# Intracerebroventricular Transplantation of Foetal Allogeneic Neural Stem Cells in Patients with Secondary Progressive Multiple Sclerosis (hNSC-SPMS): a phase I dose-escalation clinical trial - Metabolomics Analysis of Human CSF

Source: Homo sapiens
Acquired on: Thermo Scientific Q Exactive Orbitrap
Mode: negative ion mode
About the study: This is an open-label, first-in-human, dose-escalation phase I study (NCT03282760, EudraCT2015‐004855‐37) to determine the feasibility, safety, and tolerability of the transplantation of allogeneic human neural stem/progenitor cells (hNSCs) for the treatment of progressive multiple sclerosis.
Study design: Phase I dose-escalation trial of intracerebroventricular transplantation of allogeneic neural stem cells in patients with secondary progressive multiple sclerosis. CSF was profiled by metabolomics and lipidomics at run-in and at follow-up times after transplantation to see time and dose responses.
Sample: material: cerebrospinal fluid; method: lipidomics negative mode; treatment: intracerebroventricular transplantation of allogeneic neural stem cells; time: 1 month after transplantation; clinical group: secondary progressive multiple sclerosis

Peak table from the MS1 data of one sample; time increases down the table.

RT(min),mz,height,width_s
2.53,239.059,7.8e7,13
2.53,225.025,2.7e7,13
2.53,240.059,9.7e6,14
2.53,241.056,8.1e6,12
2.53,226.024,2.1e6,14
2.53,227.022,8.9e5,14
2.53,361.260,4.6e5,6
2.53,321.050,4.4e5,10
2.53,238.671,3.6e5,6
2.53,301.006,3.6e5,15
2.53,438.829,3.3e5,14
2.53,223.676,1.7e5,5
2.53,206.996,1.7e5,11
2.53,433.011,1.6e5,25
2.53,335.573,1.6e5,12
2.53,167.044,1.5e5,7
2.53,224.671,1.3e5,5
2.53,227.004,1.3e5,20
2.56,923.240,1.8e7,4
2.56,927.238,4.0e6,5
2.56,223.376,1.4e6,5
2.56,222.678,1.2e6,6
2.56,498.093,9.1e5,5
2.56,460.076,6.5e5,5
2.56,816.179,6.4e5,4
2.56,815.179,6.2e5,5
2.56,510.120,4.6e5,26
2.56,239.445,4.0e5,5
2.56,746.138,3.9e5,4
2.56,683.173,3.2e5,4
2.56,524.112,2.7e5,4
2.56,596.121,2.1e5,4
2.56,865.215,2.0e5,4
2.56,141.016,2.0e5,42
2.56,529.103,1.8e5,5
2.56,253.217,1.7e5,7
2.58,460.839,1.3e5,4
2.59,343.053,1.6e5,13
2.59,228.966,1.5e5,13
2.59,271.013,1.5e5,8
2.59,849.221,1.4e5,5
2.59,745.388,1.7e5,3
2.61,284.268,9.8e5,6
2.61,655.159,6.3e5,4
2.61,645.130,4.7e5,4
2.61,647.129,2.9e5,3
2.61,158.974,2.7e5,5
2.61,135.047,2.1e5,4
2.62,387.098,7.6e5,6
2.62,241.217,3.0e5,34
2.62,672.148,1.5e5,4
2.62,226.007,1.3e5,29
2.63,447.064,1.5e6,23
2.63,493.069,1.5e5,5
2.63,507.031,1.4e5,27
2.64,417.322,1.2e6,4
2.64,507.086,6.2e5,4
2.65,659.026,1.3e5,15
2.67,575.070,1.1e6,6
2.67,602.089,7.1e5,6
2.67,1003.217,1.6e5,5
2.67,893.157,1.5e5,5
2.67,699.077,1.5e5,4
2.67,1001.216,1.3e5,7
2.68,449.044,7.9e6,7
2.68,623.126,2.8e5,7
2.68,579.067,1.7e5,7
2.68,453.037,1.5e5,7
2.68,1002.217,1.5e5,4
2.68,232.924,1.3e5,11
2.70,655.124,1.4e5,7
2.71,377.004,1.4e6,7
2.71,695.312,1.1e6,4
2.71,419.051,6.8e5,7
2.71,509.064,5.3e5,8
2.71,603.088,5.0e5,7
2.71,304.964,4.6e5,8
2.71,347.011,3.2e5,8
2.71,437.025,1.6e5,6
2.71,274.972,1.3e5,8
2.71,613.075,1.2e5,10
2.74,297.047,2.2e7,17
2.74,311.099,2.8e6,7
2.74,581.140,6.6e5,8
2.74,571.112,6.3e5,8
2.74,312.098,6.0e5,7
2.74,222.684,4.9e5,7
2.74,431.033,3.9e5,28
2.74,135.047,3.3e5,10
2.74,597.080,2.9e5,18
2.74,396.070,1.7e5,6
2.74,651.105,1.5e5,4
2.74,371.121,1.5e5,9
2.74,238.677,1.4e5,8
2.74,696.166,1.4e5,8
2.74,243.060,1.2e5,4
2.76,255.233,1.2e7,7
2.76,226.029,7.1e5,9
2.76,158.974,5.6e5,7
2.76,357.014,5.4e5,18
